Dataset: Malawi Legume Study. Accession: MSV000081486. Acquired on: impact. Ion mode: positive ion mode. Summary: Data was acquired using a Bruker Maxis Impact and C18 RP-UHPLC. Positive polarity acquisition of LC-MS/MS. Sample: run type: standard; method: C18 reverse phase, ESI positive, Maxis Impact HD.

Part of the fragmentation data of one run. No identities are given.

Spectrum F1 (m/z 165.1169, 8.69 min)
83.0601	5
107.0588	12
121.0506	3
124.0867	100
125.0826	11
135.0843	3
137.1089	3
148.0877	18
149.0677	4
149.0918	3

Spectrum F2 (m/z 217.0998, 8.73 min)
80.9453	100
82.9481	92
90.9782	46
132.9910	30
133.0789	33
135.0917	38
145.0732	44
150.0646	40
169.9482	30
175.0927	39

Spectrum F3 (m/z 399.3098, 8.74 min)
80.0865	5
117.9596	4
145.1059	5
151.9852	5
216.9251	5
229.0521	4
237.1638	4
397.1818	8
397.2866	8
399.3083	100

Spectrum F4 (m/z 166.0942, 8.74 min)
82.9721	2
83.0606	4
84.0632	3
107.0630	2
124.0867	67
124.1387	2
125.0739	13
148.0870	8
150.0677	2
166.0981	100

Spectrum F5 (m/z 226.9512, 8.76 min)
90.9772	100
117.9810	8
143.9354	8
156.0879	11
158.9612	31
169.0292	9
172.0902	10
184.0272	9
189.0840	10
212.1038	10

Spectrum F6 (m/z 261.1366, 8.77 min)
113.0354	67
152.0706	78
193.1277	100
201.0697	75
204.1462	81
218.0965	89
218.1385	69
244.1113	75
256.0137	83
259.1864	83

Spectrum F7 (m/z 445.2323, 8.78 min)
100.1105	8
101.0735	8
184.8954	8
214.1211	7
259.0370	8
303.9420	8
334.1158	6
443.2426	7
443.3344	52
445.2373	100

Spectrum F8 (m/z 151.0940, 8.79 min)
83.0857	43
91.0522	27
106.0379	100
111.0691	53
123.0812	38
124.0887	77
134.0697	97

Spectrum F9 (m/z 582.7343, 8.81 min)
87.0438	51
117.0895	70
175.1333	35
184.8912	28
186.1236	100
337.1086	72
351.2329	28
409.2621	30
447.2886	31
494.8999	40

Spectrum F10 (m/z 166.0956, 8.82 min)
83.0579	2
84.0477	2
107.0590	4
120.8922	2
124.0863	53
125.0803	16
148.0868	7
149.0886	2
150.0448	1
166.0974	100

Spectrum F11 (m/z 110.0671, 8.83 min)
87.0072	16
88.0046	27
96.0116	17
97.0102	51
98.0089	16
102.9569	12
105.9981	18
106.0162	100

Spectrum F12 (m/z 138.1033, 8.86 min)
96.0858	7
109.0671	10
115.9665	6
116.9648	3
121.0483	9
123.0861	5
126.9660	6
138.1039	100
